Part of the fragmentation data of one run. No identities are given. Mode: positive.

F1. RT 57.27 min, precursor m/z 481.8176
- [116.0750]=30
- [128.8911]=35
- [174.8590]=46
- [187.0221]=36
- [210.1170]=66
- [221.0530]=40
- [228.9080]=54
- [281.9370]=54
- [315.9590]=38
- [322.1420]=60
- [333.8651]=52
- [336.2560]=54
- [344.1201]=68
- [361.9060]=49
- [363.6510]=41
- [378.4580]=38
- [382.2071]=31
- [394.0750]=45
- [398.0780]=32
- [407.4090]=79
- [407.7280]=100
- [408.1370]=99
- [425.7310]=77
- [426.0610]=88
- [435.7450]=43
- [438.1390]=38
- [441.2211]=37
- [452.2321]=55

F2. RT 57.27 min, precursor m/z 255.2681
- [54.9850]=42
- [56.9610]=100
- [69.0040]=47
- [71.0291]=41
- [85.0570]=38
- [88.0030]=21
- [92.9731]=11
- [95.0001]=41
- [95.9870]=16
- [97.0750]=27
- [98.9670]=18
- [107.0961]=15
- [108.9940]=19
- [110.9721]=23
- [114.0580]=25
- [121.0960]=30
- [135.0331]=13
- [142.1180]=54
- [149.1290]=31
- [154.1710]=11
- [167.1040]=14
- [171.0260]=15
- [195.1521]=14
- [196.9880]=15
- [208.9251]=13
- [211.0371]=12
- [219.2350]=13
- [237.0240]=19

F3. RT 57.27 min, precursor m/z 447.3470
- [57.0880]=29
- [71.0000]=48
- [71.9670]=10
- [72.9350]=14
- [73.9110]=19
- [85.1141]=35
- [86.0720]=33
- [92.0601]=11
- [98.9900]=10
- [128.8260]=9
- [142.1030]=20
- [149.0101]=100
- [149.9601]=61
- [150.9200]=9
- [158.9890]=8
- [167.0240]=26
- [205.1251]=8
- [213.8280]=7
- [225.9880]=13
- [241.2680]=7
- [326.3040]=7
- [343.7500]=14
- [359.9471]=19
- [360.9460]=17
- [361.7990]=71
- [362.1970]=16
- [430.0650]=8
- [431.9950]=9

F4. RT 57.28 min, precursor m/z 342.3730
- [54.9260]=7
- [56.9580]=77
- [68.9470]=17
- [73.0671]=38
- [82.9690]=15
- [85.1170]=25
- [88.8861]=10
- [91.0781]=32
- [92.0840]=14
- [95.0560]=9
- [96.9940]=11
- [99.0130]=100
- [100.0780]=33
- [111.1521]=42
- [111.9280]=9
- [146.0940]=8
- [149.0661]=12
- [161.9710]=11
- [167.0281]=11
- [185.0120]=11
- [197.1160]=8
- [200.9651]=8
- [239.9580]=9
- [250.1870]=7
- [253.2180]=7
- [286.3271]=10
- [300.0380]=12
- [324.1850]=10

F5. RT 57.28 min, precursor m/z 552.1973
- [72.9960]=7
- [149.1281]=21
- [150.0321]=7
- [151.0201]=8
- [167.0870]=17
- [168.9261]=6
- [221.0800]=73
- [222.1740]=17
- [223.0641]=44
- [225.0030]=54
- [225.9040]=8
- [226.2050]=13
- [227.0660]=27
- [239.0830]=100
- [240.0370]=37
- [241.0220]=68
- [282.8890]=8
- [295.1960]=25
- [296.1111]=8
- [297.0730]=27
- [299.0440]=35
- [299.9500]=7
- [301.0820]=29
- [354.9391]=11
- [357.0851]=20
- [369.2010]=12
- [370.1050]=8
- [371.1480]=30

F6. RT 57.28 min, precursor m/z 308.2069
- [56.9581]=40
- [58.9480]=62
- [68.9801]=9
- [75.1080]=7
- [86.9721]=10
- [90.8820]=16
- [95.0091]=13
- [98.9560]=6
- [100.9921]=100
- [116.9990]=9
- [120.9251]=14
- [124.1461]=10
- [129.0951]=29
- [132.9591]=8
- [157.1161]=7
- [162.8301]=6
- [164.1140]=11
- [173.0960]=7
- [177.0120]=6
- [189.1190]=6
- [214.0011]=6
- [218.0831]=13
- [231.8500]=7
- [244.0401]=9
- [249.0700]=10
- [265.9701]=24
- [289.9030]=6
- [291.2040]=13

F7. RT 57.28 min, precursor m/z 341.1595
- [57.0120]=10
- [72.9880]=47
- [74.9481]=15
- [82.9740]=9
- [91.0820]=63
- [91.9400]=8
- [92.8860]=11
- [99.9850]=8
- [100.9560]=14
- [105.0420]=75
- [109.0451]=7
- [142.9120]=9
- [144.9621]=8
- [146.9480]=7
- [148.9981]=13
- [161.0131]=8
- [163.0130]=100
- [202.0140]=22
- [220.0010]=19
- [226.8431]=7
- [228.1820]=10
- [243.0061]=9
- [244.9870]=8
- [297.1220]=11
- [300.9050]=7
- [325.1691]=12
- [326.8150]=17
- [327.1290]=8

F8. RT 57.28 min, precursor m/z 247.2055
- [57.0320]=41
- [59.0240]=26
- [69.0340]=45
- [81.0121]=19
- [85.8700]=23
- [93.0370]=25
- [105.1110]=26
- [109.1040]=22
- [114.9250]=35
- [116.0441]=21
- [119.0860]=25
- [133.0880]=34
- [135.0620]=19
- [139.9870]=52
- [145.0831]=45
- [158.9550]=18
- [161.0220]=44
- [162.0650]=35
- [162.9930]=100
- [165.0140]=26
- [173.0330]=34
- [175.1260]=45
- [186.9891]=19
- [219.0280]=76
- [223.7550]=72
- [224.1090]=98
- [229.2290]=47
- [236.7731]=19

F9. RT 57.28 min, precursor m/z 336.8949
- [54.9910]=18
- [58.9360]=34
- [95.0430]=15
- [105.0030]=28
- [112.1280]=22
- [167.1030]=22
- [167.8610]=15
- [175.1090]=27
- [177.1240]=18
- [179.0970]=18
- [196.1391]=28
- [214.1360]=18
- [214.9490]=18
- [215.8121]=24
- [241.8891]=15
- [250.7590]=15
- [255.0170]=23
- [257.9210]=36
- [264.2120]=15
- [272.7580]=34
- [276.9410]=14
- [283.1220]=27
- [284.1001]=43
- [290.7381]=100
- [295.1541]=26
- [308.8981]=92
- [326.8390]=21
- [334.3940]=22

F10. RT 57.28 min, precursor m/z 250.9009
- [56.9911]=11
- [58.9021]=100
- [84.9460]=3
- [86.0490]=4
- [94.9330]=8
- [97.0240]=3
- [98.9341]=30
- [105.0810]=4
- [109.0600]=3
- [117.0720]=6
- [120.1330]=9
- [137.0820]=3
- [149.0020]=31
- [152.0590]=4
- [153.0450]=9
- [159.0021]=3
- [163.0810]=3
- [169.0240]=3
- [175.0330]=3
- [177.0350]=5
- [191.2311]=4
- [200.1970]=2
- [205.0630]=5
- [207.0141]=3
- [222.8851]=4
- [223.9601]=3
- [228.0270]=6
- [233.1250]=8

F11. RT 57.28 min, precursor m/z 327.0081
- [56.9831]=4
- [72.9151]=6
- [91.0550]=8
- [99.0170]=25
- [100.9830]=2
- [109.0770]=2
- [110.1440]=2
- [153.0270]=2
- [154.0530]=2
- [163.9320]=2
- [174.9420]=2
- [187.0750]=7
- [195.2370]=4
- [209.0031]=3
- [221.0850]=80
- [222.8701]=2
- [224.9230]=34
- [226.8101]=5
- [229.1220]=2
- [230.1920]=4
- [234.0410]=2
- [239.0480]=100
- [243.8141]=5
- [244.7711]=2
- [252.1050]=2
- [293.2110]=2
- [310.3870]=2
- [310.9610]=2

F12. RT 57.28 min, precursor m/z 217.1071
- [44.9421]=1
- [56.9200]=2
- [76.9690]=19
- [95.0130]=100
- [100.1030]=2
- [101.0270]=3
- [105.0100]=16
- [107.0570]=2
- [109.1141]=1
- [118.9900]=2
- [121.1370]=2
- [131.0781]=2
- [132.9820]=1
- [135.0361]=2
- [140.9220]=30
- [145.0820]=3
- [149.0520]=1
- [157.0101]=1
- [159.0630]=4
- [161.1070]=5
- [163.0391]=2
- [172.9750]=2
- [175.0130]=1
- [177.0530]=3
- [190.9531]=2
- [201.1800]=2
- [203.1600]=4

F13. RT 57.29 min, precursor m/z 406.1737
- [56.9641]=51
- [57.9640]=29
- [88.0110]=31
- [92.8901]=28
- [117.0630]=31
- [149.1010]=31
- [169.1531]=60
- [202.0280]=27
- [212.1071]=38
- [222.8470]=59
- [225.0040]=76
- [226.9590]=100
- [228.0540]=60
- [229.2000]=27
- [233.0490]=48
- [240.1880]=76
- [241.0650]=77
- [242.0280]=42
- [242.9240]=27
- [285.3250]=32
- [292.2210]=30
- [299.9700]=33
- [301.1100]=40
- [302.7721]=33
- [303.2350]=98
- [318.9410]=45
- [328.0161]=30
- [338.1080]=36

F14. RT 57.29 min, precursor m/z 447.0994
- [56.9140]=15
- [70.9901]=20
- [72.9891]=19
- [84.0660]=2
- [85.1111]=23
- [86.0860]=2
- [91.0690]=17
- [99.0510]=28
- [100.0450]=4
- [148.9220]=100
- [150.0380]=2
- [150.9070]=3
- [167.0260]=14
- [169.1150]=3
- [187.0730]=2
- [223.0030]=4
- [224.9691]=5
- [227.0150]=5
- [227.9190]=3
- [298.9581]=3
- [326.9710]=4
- [335.9980]=2
- [342.9830]=7
- [345.0391]=4
- [358.9210]=13
- [359.9340]=13
- [360.9790]=77
- [431.0080]=3

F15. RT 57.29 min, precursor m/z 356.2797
- [56.9320]=18
- [70.9730]=8
- [73.0720]=61
- [74.0251]=38
- [75.0900]=5
- [86.9831]=4
- [91.0171]=63
- [92.1001]=13
- [94.9821]=4
- [125.1480]=4
- [160.1130]=3
- [161.1261]=5
- [165.2020]=4
- [167.0931]=4
- [168.9470]=9
- [176.1191]=10
- [176.9370]=9
- [249.2641]=14
- [253.2200]=4
- [268.2100]=6
- [269.0460]=6
- [269.8361]=13
- [285.0880]=41
- [286.0861]=100
- [296.1140]=8
- [302.8930]=5
- [311.1430]=3
- [338.1120]=3

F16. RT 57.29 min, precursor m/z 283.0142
- [55.9600]=5
- [70.0370]=1
- [89.0790]=24
- [142.1120]=100
- [143.0661]=97
- [212.0350]=5
- [213.8350]=1
- [241.9120]=1
- [256.0770]=2

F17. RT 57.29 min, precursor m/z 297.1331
- [54.9290]=34
- [56.9721]=18
- [68.9560]=11
- [71.0160]=17
- [73.0570]=24
- [73.9230]=13
- [81.1080]=23
- [82.0140]=8
- [86.9430]=15
- [91.0730]=22
- [92.0840]=9
- [99.0130]=24
- [111.0640]=10
- [140.9991]=10
- [175.0710]=8
- [204.1920]=8
- [211.0280]=7
- [224.9650]=8
- [226.0931]=38
- [227.0490]=77
- [228.0681]=100
- [228.9681]=8
- [230.2090]=8
- [237.9851]=23
- [270.1561]=8
- [281.1370]=10
- [282.0810]=23
- [283.9510]=24

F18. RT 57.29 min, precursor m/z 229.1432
- [55.0160]=9
- [57.0050]=3
- [68.9420]=22
- [71.0470]=2
- [81.0080]=1
- [83.0200]=6
- [83.9950]=1
- [88.0500]=7
- [95.0380]=4
- [97.1141]=2
- [99.0530]=3
- [100.1060]=100
- [101.1150]=2
- [104.9440]=3
- [108.0480]=10
- [108.9741]=3
- [111.1010]=2
- [114.0980]=16
- [115.0350]=8
- [123.0250]=2
- [141.1240]=2
- [145.0050]=1
- [147.0410]=2
- [150.9480]=6
- [159.0391]=2
- [183.0700]=3
- [187.1561]=1
- [211.1441]=2

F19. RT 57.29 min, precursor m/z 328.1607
- [56.9370]=3
- [70.9110]=1
- [72.9800]=7
- [90.0710]=1
- [91.0861]=8
- [97.0110]=2
- [98.9221]=13
- [112.9990]=2
- [116.9920]=2
- [152.9101]=3
- [158.9091]=1
- [209.2321]=2
- [216.0210]=3
- [221.0500]=75
- [225.0141]=23
- [225.7570]=2
- [227.1230]=3
- [229.9920]=2
- [232.8810]=2
- [233.2850]=3
- [234.2120]=2
- [237.8640]=1
- [238.9910]=100
- [246.9010]=2
- [251.1680]=2
- [252.0670]=2
- [310.0291]=4
- [310.9631]=1

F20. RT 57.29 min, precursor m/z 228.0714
- [54.9590]=100
- [55.9581]=50
- [56.9550]=29
- [59.9291]=29
- [69.0050]=10
- [71.0060]=9
- [72.9570]=25
- [73.9031]=16
- [83.0340]=59
- [84.0300]=46
- [84.9620]=9
- [86.9211]=5
- [88.0940]=20
- [93.1190]=8
- [95.0391]=12
- [97.0570]=5
- [99.9720]=6
- [104.9900]=8
- [128.1650]=5
- [139.9511]=5
- [149.0671]=5
- [168.1361]=7
- [182.1291]=5
- [185.9580]=8
- [200.0020]=22
- [209.9531]=10
- [214.0481]=6
- [218.0861]=11

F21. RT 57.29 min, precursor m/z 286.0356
- [54.9060]=18
- [56.9300]=15
- [68.9690]=72
- [80.8900]=15
- [96.9861]=10
- [99.0331]=87
- [113.8861]=15
- [117.0630]=13
- [119.1071]=14
- [149.0900]=10
- [160.8521]=13
- [161.8910]=100
- [162.9440]=18
- [163.9181]=11
- [171.8901]=20
- [175.1280]=17
- [189.1830]=10
- [189.9120]=12
- [217.1011]=12
- [218.0121]=62
- [219.9500]=31
- [226.9801]=15
- [235.9491]=20
- [245.2110]=12
- [245.9100]=13
- [264.0751]=11
- [269.1590]=25
- [270.7600]=16

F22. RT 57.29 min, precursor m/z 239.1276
- [42.9180]=5
- [54.9491]=6
- [56.9650]=25
- [59.0710]=8
- [69.0871]=8
- [71.0451]=5
- [72.9781]=48
- [81.0670]=8
- [85.0250]=5
- [89.1060]=28
- [90.9990]=66
- [94.9900]=13
- [97.0500]=8
- [105.0201]=26
- [109.0621]=8
- [119.1191]=7
- [122.9801]=8
- [133.1120]=10
- [137.0581]=5
- [147.0030]=5
- [148.9660]=6
- [162.9880]=7
- [169.1451]=5
- [174.9271]=5
- [182.9950]=5
- [196.8941]=6
- [210.9820]=7
- [221.0670]=100

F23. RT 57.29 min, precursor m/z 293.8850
- [56.9900]=28
- [84.8860]=15
- [87.0351]=20
- [89.0170]=10
- [101.0550]=46
- [102.0500]=20
- [112.1460]=12
- [122.9610]=13
- [148.9570]=12
- [149.9880]=14
- [156.9970]=100
- [160.9950]=49
- [164.1870]=36
- [165.0791]=18
- [171.0810]=36
- [179.1451]=29
- [195.1210]=13
- [198.7660]=77
- [203.0800]=31
- [219.0760]=14
- [221.1220]=83
- [225.0951]=12
- [232.2611]=15
- [232.9760]=29
- [238.0100]=36
- [244.8480]=21
- [252.7240]=10
- [276.1201]=29

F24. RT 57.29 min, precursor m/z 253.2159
- [54.9210]=21
- [57.0150]=41
- [58.9470]=15
- [69.0090]=30
- [70.9381]=14
- [81.0171]=14
- [83.0100]=13
- [85.0340]=12
- [95.0990]=25
- [97.0200]=24
- [98.8891]=100
- [107.0731]=10
- [109.0630]=19
- [117.0840]=12
- [121.1000]=9
- [122.9940]=28
- [133.1081]=17
- [140.9680]=74
- [146.9491]=17
- [150.9980]=19
- [167.0580]=10
- [178.9971]=20
- [189.1550]=9
- [196.9820]=62
- [199.1060]=10
- [210.9870]=14
- [228.9200]=47
- [235.1990]=28

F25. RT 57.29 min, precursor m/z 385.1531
- [70.9611]=20
- [72.8860]=16
- [89.0300]=6
- [90.9530]=18
- [111.0550]=56
- [129.0320]=100
- [146.9671]=61
- [150.1741]=7
- [162.8580]=10
- [166.9520]=9
- [219.1270]=9
- [221.9721]=10
- [224.1790]=10
- [225.1740]=18
- [226.1760]=21
- [227.0130]=20
- [228.0880]=18
- [240.0330]=11
- [241.0100]=9
- [242.0870]=11
- [246.8410]=6
- [285.0300]=28
- [296.2630]=7
- [298.2331]=6
- [299.1741]=11
- [302.0870]=10
- [354.8390]=11
- [355.2120]=24

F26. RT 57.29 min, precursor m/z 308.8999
- [56.9010]=15
- [59.0400]=100
- [66.9100]=2
- [94.9690]=4
- [98.9370]=2
- [107.0330]=2
- [109.0230]=6
- [117.0460]=8
- [123.0741]=11
- [130.0680]=3
- [136.9391]=3
- [141.8250]=3
- [153.1350]=2
- [160.8780]=3
- [202.9861]=3
- [206.8440]=3
- [218.9910]=2
- [225.2510]=3
- [228.9170]=2
- [231.9930]=3
- [237.1260]=3
- [239.1160]=3
- [248.8580]=2
- [258.0520]=2
- [267.2180]=2
- [286.0921]=2
- [291.0221]=5
- [291.9880]=2

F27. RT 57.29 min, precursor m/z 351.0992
- [58.9940]=11
- [69.0100]=6
- [83.0090]=6
- [95.0140]=5
- [96.9910]=9
- [98.9721]=9
- [101.1411]=100
- [135.1611]=5
- [146.1520]=6
- [169.1671]=9
- [192.0291]=6
- [200.0100]=6
- [200.8600]=5
- [207.0740]=7
- [210.1040]=7
- [215.1440]=6
- [227.8070]=61
- [228.1610]=83
- [230.7690]=7
- [231.1210]=10
- [242.9881]=8
- [245.8391]=9
- [258.8450]=7
- [277.2210]=7
- [278.8470]=10
- [306.7740]=6
- [316.2130]=7
- [333.2331]=7

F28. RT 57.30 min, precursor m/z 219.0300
- [44.9390]=2
- [56.9930]=1
- [76.9680]=16
- [81.0710]=2
- [93.1130]=1
- [95.0171]=100
- [100.0831]=1
- [101.0680]=2
- [105.0670]=17
- [107.0980]=2
- [109.1391]=1
- [119.0780]=2
- [121.0420]=2
- [131.1111]=1
- [135.0450]=1
- [140.9951]=33
- [145.0640]=3
- [149.1190]=2
- [159.0220]=3
- [161.0811]=3
- [163.0130]=3
- [177.1140]=2
- [191.0530]=2
- [201.1420]=3
- [203.0110]=3

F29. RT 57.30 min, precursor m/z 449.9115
- [64.8901]=9
- [72.9460]=12
- [98.9360]=100
- [163.9990]=16
- [173.0610]=14
- [179.0890]=20
- [195.2241]=9
- [209.0490]=22
- [210.8640]=16
- [212.9580]=9
- [226.0650]=13
- [284.9550]=12
- [287.0391]=10
- [307.8090]=8
- [309.1440]=10
- [320.6590]=24
- [320.9630]=16
- [322.9441]=23
- [354.8430]=32
- [355.1780]=13
- [359.4300]=9
- [362.0970]=13
- [364.1780]=10
- [393.7451]=8
- [403.2491]=10
- [418.2460]=8
- [420.3290]=13
- [432.1620]=8

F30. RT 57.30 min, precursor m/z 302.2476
- [54.9050]=8
- [56.9170]=6
- [69.0150]=3
- [81.0771]=2
- [83.0451]=2
- [84.1070]=3
- [85.0711]=2
- [88.1060]=2
- [99.0141]=100
- [102.0960]=5
- [107.0621]=2
- [123.0920]=7
- [140.8470]=6
- [141.1580]=3
- [141.9511]=2
- [143.0440]=2
- [149.0210]=1
- [163.1250]=6
- [169.2210]=2
- [170.0091]=3
- [202.0811]=3
- [212.7560]=1
- [213.1040]=13
- [228.2090]=2
- [249.2830]=2
- [256.1250]=3
- [258.1050]=2
- [267.1371]=2

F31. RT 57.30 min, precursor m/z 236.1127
- [56.9941]=58
- [58.0381]=24
- [58.9941]=10
- [69.1031]=5
- [71.9530]=5
- [73.9770]=4
- [77.0951]=11
- [88.9991]=5
- [92.0900]=4
- [94.9850]=37
- [102.0820]=4
- [104.1050]=24
- [106.9890]=6
- [108.9350]=6
- [121.0770]=4
- [123.9781]=4
- [133.0000]=17
- [135.1300]=14
- [140.9390]=63
- [158.9910]=4
- [162.9081]=4
- [171.0740]=5
- [177.1610]=4
- [179.0860]=30
- [179.9860]=57
- [206.0421]=4
- [219.0030]=100
- [225.7880]=5

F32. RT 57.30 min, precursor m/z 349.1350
- [56.9770]=39
- [58.9210]=6
- [70.9501]=5
- [81.0250]=9
- [84.9730]=9
- [96.9361]=5
- [99.0450]=8
- [99.9380]=5
- [109.0450]=6
- [111.0750]=6
- [113.1501]=6
- [113.9690]=6
- [147.0621]=100
- [148.9070]=30
- [202.9600]=6
- [228.9730]=19
- [242.1240]=7
- [243.2050]=5
- [245.1141]=6
- [246.8880]=8
- [247.2730]=5
- [259.1000]=7
- [259.9490]=7
- [262.8570]=7
- [279.1930]=7
- [288.9530]=6
- [331.0790]=19
- [332.1470]=8

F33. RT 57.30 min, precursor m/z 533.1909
- [73.0600]=14
- [90.9150]=16
- [91.9550]=12
- [92.9170]=10
- [136.0310]=10
- [148.9490]=30
- [149.8740]=17
- [167.1220]=42
- [167.9070]=16
- [221.0910]=62
- [222.1130]=75
- [222.8530]=10
- [225.0280]=85
- [226.0420]=44
- [226.9740]=12
- [228.0291]=11
- [239.0900]=66
- [240.0700]=100
- [296.2360]=31
- [299.1431]=38
- [299.9190]=45
- [307.1110]=12
- [351.2550]=28
- [361.2460]=10
- [370.2840]=18
- [383.9340]=11
- [409.8320]=21
- [435.9781]=17

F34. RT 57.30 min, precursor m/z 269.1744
- [54.8910]=20
- [56.9261]=7
- [69.0300]=4
- [71.0390]=2
- [81.0810]=5
- [83.0391]=4
- [85.0230]=2
- [95.0450]=2
- [97.1200]=2
- [99.0240]=100
- [106.9760]=1
- [111.1140]=1
- [123.1240]=2
- [125.0830]=3
- [147.1700]=1
- [207.9010]=1
- [211.0550]=1
- [223.9350]=1

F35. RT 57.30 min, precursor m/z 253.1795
- [42.9270]=10
- [54.9080]=15
- [56.9670]=29
- [93.0511]=11
- [95.0000]=100
- [96.9810]=19
- [97.9640]=9
- [99.0390]=15
- [113.0470]=9
- [137.1040]=9
- [142.0860]=23
- [151.9001]=12
- [161.1720]=13
- [171.8850]=15
- [178.1260]=9
- [181.0891]=13
- [184.1310]=10
- [191.2240]=14
- [197.1990]=14
- [197.9750]=19
- [199.8290]=19
- [201.1880]=13
- [208.0601]=16
- [208.9460]=18
- [209.9730]=30
- [225.8360]=14
- [227.9940]=9
- [237.0301]=9

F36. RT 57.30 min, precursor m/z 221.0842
- [58.9390]=11
- [59.9220]=13
- [73.0570]=44
- [74.0400]=29
- [74.9221]=21
- [77.8921]=32
- [79.0480]=18
- [90.9690]=31
- [92.0330]=27
- [92.9800]=24
- [96.0590]=12
- [99.0250]=12
- [99.9770]=12
- [118.0240]=38
- [121.9820]=24
- [139.8821]=42
- [141.9640]=15
- [148.9431]=49
- [149.9340]=100
- [156.8890]=12
- [164.0630]=11
- [164.9690]=14
- [168.0340]=13
- [181.9661]=13
- [196.0940]=14
- [197.9510]=14
- [206.0260]=26
- [210.0790]=15

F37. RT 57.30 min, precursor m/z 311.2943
- [54.9150]=1
- [56.9831]=6
- [58.9871]=2
- [69.0270]=3
- [71.0090]=3
- [72.9560]=18
- [75.0320]=2
- [82.9900]=2
- [85.0910]=2
- [91.0691]=18
- [99.1360]=1
- [111.0770]=1
- [123.1091]=1
- [145.1001]=1
- [149.0191]=2
- [167.0201]=1
- [221.0181]=75
- [225.0721]=42
- [227.0280]=7
- [239.0750]=100
- [241.0990]=1
- [241.9181]=2
- [243.9870]=1
- [251.1660]=2

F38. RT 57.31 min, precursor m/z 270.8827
- [54.9001]=24
- [56.9841]=67
- [69.0880]=19
- [81.0180]=24
- [83.0690]=27
- [88.1040]=87
- [97.0321]=48
- [100.0580]=27
- [130.0300]=74
- [142.1251]=100
- [147.0911]=21
- [155.0071]=18
- [161.0050]=33
- [170.9680]=19
- [191.8991]=27
- [198.8181]=35
- [199.8931]=18
- [201.0320]=29
- [202.0620]=17
- [210.0211]=17
- [213.1081]=23
- [215.0881]=19
- [227.9331]=30
- [228.9660]=74
- [232.7860]=24
- [253.1310]=18
- [254.2020]=20
- [260.8570]=22

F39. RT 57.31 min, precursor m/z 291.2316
- [54.9900]=21
- [56.9561]=100
- [58.9710]=52
- [69.0760]=18
- [71.0770]=41
- [79.1091]=15
- [81.0900]=49
- [85.0120]=18
- [95.1160]=18
- [97.0171]=20
- [101.1080]=22
- [104.9381]=27
- [109.0631]=50
- [115.0061]=17
- [121.1420]=41
- [132.9860]=19
- [135.0680]=20
- [137.0090]=25
- [147.1150]=25
- [148.9110]=18
- [161.0351]=32
- [197.1430]=19
- [215.1650]=16
- [218.9431]=27
- [231.0560]=21
- [232.9920]=23
- [255.2700]=18
- [273.1700]=36

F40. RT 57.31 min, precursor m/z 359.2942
- [57.0410]=2
- [72.9531]=2
- [81.0400]=1
- [82.0551]=2
- [84.0391]=2
- [91.0780]=5
- [92.9340]=2
- [97.0450]=1
- [99.0120]=100
- [100.1220]=39
- [109.9301]=1
- [111.1310]=2
- [127.1420]=2
- [129.1450]=2
- [154.9430]=2
- [158.9710]=2
- [160.9550]=2
- [176.8940]=4
- [207.2661]=2
- [215.0141]=2
- [224.9830]=3
- [226.1051]=4
- [269.1190]=4
- [270.0370]=15
- [270.7261]=1
- [325.1610]=2
- [340.9641]=2
- [341.2960]=2

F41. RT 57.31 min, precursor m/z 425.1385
- [70.0020]=27
- [86.0540]=25
- [98.9710]=100
- [100.0370]=56
- [114.9861]=41
- [195.1591]=36
- [203.0630]=27
- [207.1880]=31
- [214.2590]=44
- [229.9760]=28
- [230.9290]=25
- [250.8221]=23
- [255.8811]=23
- [269.3170]=23
- [282.2150]=25
- [299.9910]=54
- [301.9560]=39
- [318.8240]=32
- [321.0710]=27
- [323.0810]=29
- [325.1590]=31
- [326.2470]=24
- [335.9820]=54
- [345.2261]=45
- [365.3111]=64
- [379.3550]=47
- [382.6990]=29
- [407.1550]=52

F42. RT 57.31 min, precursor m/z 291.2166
- [58.8980]=49
- [82.9880]=35
- [89.0410]=27
- [95.0820]=55
- [109.1040]=38
- [111.1481]=31
- [120.9830]=100
- [129.0730]=24
- [135.0871]=33
- [137.1000]=26
- [139.0230]=34
- [140.1300]=27
- [149.1080]=28
- [151.1411]=26
- [161.1391]=26
- [165.9230]=17
- [169.0611]=23
- [175.1671]=24
- [177.1280]=23
- [178.9221]=27
- [188.9741]=17
- [202.9331]=30
- [217.0691]=27
- [218.7510]=31
- [221.9030]=20
- [231.0761]=59
- [255.2070]=31
- [273.2401]=71

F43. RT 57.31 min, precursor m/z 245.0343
- [54.9190]=9
- [55.9500]=5
- [83.0701]=7
- [84.0720]=6
- [86.0421]=10
- [99.1190]=6
- [114.0150]=5
- [114.9291]=4
- [116.9990]=4
- [121.0580]=5
- [133.0880]=9
- [140.0600]=6
- [145.0260]=62
- [158.9100]=6
- [160.0981]=5
- [160.9751]=56
- [161.9190]=5
- [162.9751]=100
- [171.0480]=7
- [173.0161]=4
- [176.9930]=5
- [178.9630]=14
- [189.1090]=5
- [215.0210]=10
- [216.9881]=55
- [219.0240]=19
- [221.9930]=12
- [234.9890]=5

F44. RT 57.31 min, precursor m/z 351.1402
- [56.9810]=9
- [85.0931]=8
- [94.9981]=5
- [97.1021]=12
- [101.0110]=81
- [102.0100]=4
- [112.9260]=6
- [133.1761]=5
- [149.1410]=6
- [156.9210]=4
- [177.0590]=9
- [200.2430]=10
- [209.2551]=6
- [210.2160]=10
- [218.7570]=6
- [228.0600]=100
- [231.0101]=7
- [233.0931]=4
- [241.1820]=7
- [253.1581]=5
- [279.1121]=4
- [284.6880]=4
- [286.9710]=8
- [290.9440]=4
- [294.2060]=5
- [308.6710]=6
- [309.1960]=5
- [333.1111]=8

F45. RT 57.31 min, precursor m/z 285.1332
- [55.0351]=17
- [62.9400]=10
- [84.9560]=7
- [87.9790]=16
- [98.9350]=30
- [109.1000]=6
- [112.0840]=12
- [116.9181]=16
- [129.9150]=7
- [132.0950]=8
- [133.9861]=6
- [141.9780]=33
- [143.0890]=16
- [144.0450]=25
- [157.9120]=7
- [159.0270]=7
- [159.9040]=100
- [160.9710]=6
- [169.9200]=20
- [171.9810]=11
- [178.0071]=9
- [188.0161]=7
- [213.9920]=12
- [216.0480]=49
- [233.9350]=16
- [243.1000]=6
- [243.9810]=21
- [268.9180]=20

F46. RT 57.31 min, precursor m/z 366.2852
- [56.9510]=75
- [87.0531]=12
- [101.0250]=100
- [114.9630]=36
- [116.9660]=37
- [119.9300]=8
- [122.9130]=15
- [135.0630]=6
- [141.9640]=6
- [157.1030]=48
- [174.9820]=7
- [181.0081]=7
- [185.9811]=5
- [199.8210]=9
- [201.9831]=8
- [207.1510]=6
- [222.0060]=6
- [230.8981]=6
- [237.8780]=5
- [246.1240]=6
- [267.3370]=6
- [268.1891]=10
- [282.1620]=8
- [306.0580]=9
- [321.1090]=11
- [338.3370]=5
- [344.1690]=11
- [348.1190]=10

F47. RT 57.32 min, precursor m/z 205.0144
- [56.9300]=10
- [68.9810]=6
- [77.9130]=9
- [81.0001]=6
- [83.0610]=6
- [86.9991]=21
- [91.0060]=7
- [93.0580]=8
- [95.9650]=8
- [100.9070]=51
- [105.0291]=6
- [107.1091]=9
- [116.8890]=19
- [118.0400]=9
- [118.9960]=15
- [121.1291]=19
- [123.1001]=20
- [123.9610]=19
- [135.0640]=9
- [135.9451]=10
- [139.9250]=8
- [144.9880]=13
- [148.9771]=100
- [159.1020]=6
- [162.9281]=8
- [176.8410]=8
- [186.8920]=5
- [187.2360]=11

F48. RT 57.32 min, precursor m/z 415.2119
- [70.9020]=3
- [73.0390]=20
- [85.0740]=2
- [91.0250]=37
- [119.0230]=100
- [129.0121]=3
- [133.1010]=4
- [156.0261]=3
- [164.9750]=5
- [175.1051]=2
- [205.0660]=3
- [212.9321]=2
- [240.8241]=3
- [273.8990]=3
- [282.2621]=4
- [283.9910]=6
- [310.7440]=2
- [314.8640]=3
- [324.1210]=3
- [326.1100]=2
- [326.9970]=2
- [344.3200]=2
- [344.9051]=46
- [345.3930]=6
- [352.2111]=3
- [370.4160]=3
- [397.0670]=2
- [398.1580]=4

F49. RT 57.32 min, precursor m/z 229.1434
- [54.9510]=23
- [56.0211]=10
- [69.0270]=39
- [69.9810]=17
- [83.9960]=15
- [84.9980]=14
- [88.8990]=30
- [100.0751]=92
- [101.0121]=100
- [105.9620]=18
- [109.1070]=34
- [111.0100]=11
- [113.9670]=28
- [115.1140]=21
- [115.9610]=16
- [135.0421]=12
- [136.9550]=16
- [142.0660]=9
- [148.1581]=17
- [152.8771]=18
- [156.1821]=18
- [183.9840]=25
- [184.9641]=14
- [195.1090]=12
- [202.0051]=38
- [212.0980]=24
- [213.0670]=17
- [220.0081]=21

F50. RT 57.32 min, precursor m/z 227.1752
- [55.0280]=100
- [56.9700]=1
- [69.0050]=2
- [73.0001]=17
- [83.0250]=44
- [84.9170]=4
- [94.9940]=2
- [209.0830]=2

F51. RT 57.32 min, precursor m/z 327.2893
- [56.9820]=7
- [58.9900]=6
- [67.0790]=5
- [68.9420]=3
- [85.0970]=11
- [89.0730]=2
- [95.1310]=17
- [99.0021]=100
- [104.9781]=4
- [109.0051]=2
- [111.0110]=3
- [113.0820]=4
- [152.1560]=4
- [152.9170]=20
- [168.9001]=3
- [171.0741]=9
- [174.9531]=16
- [214.9840]=10
- [226.8310]=3
- [227.8020]=2
- [228.1891]=4
- [229.1110]=8
- [233.0610]=37
- [251.0360]=15
- [254.9750]=4
- [267.2320]=3
- [308.9980]=4
- [309.3730]=3

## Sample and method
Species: Homo sapiens
MS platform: Orbitrap Eclipse
Method: MS/MS in quadrupole linear ion trap
Material: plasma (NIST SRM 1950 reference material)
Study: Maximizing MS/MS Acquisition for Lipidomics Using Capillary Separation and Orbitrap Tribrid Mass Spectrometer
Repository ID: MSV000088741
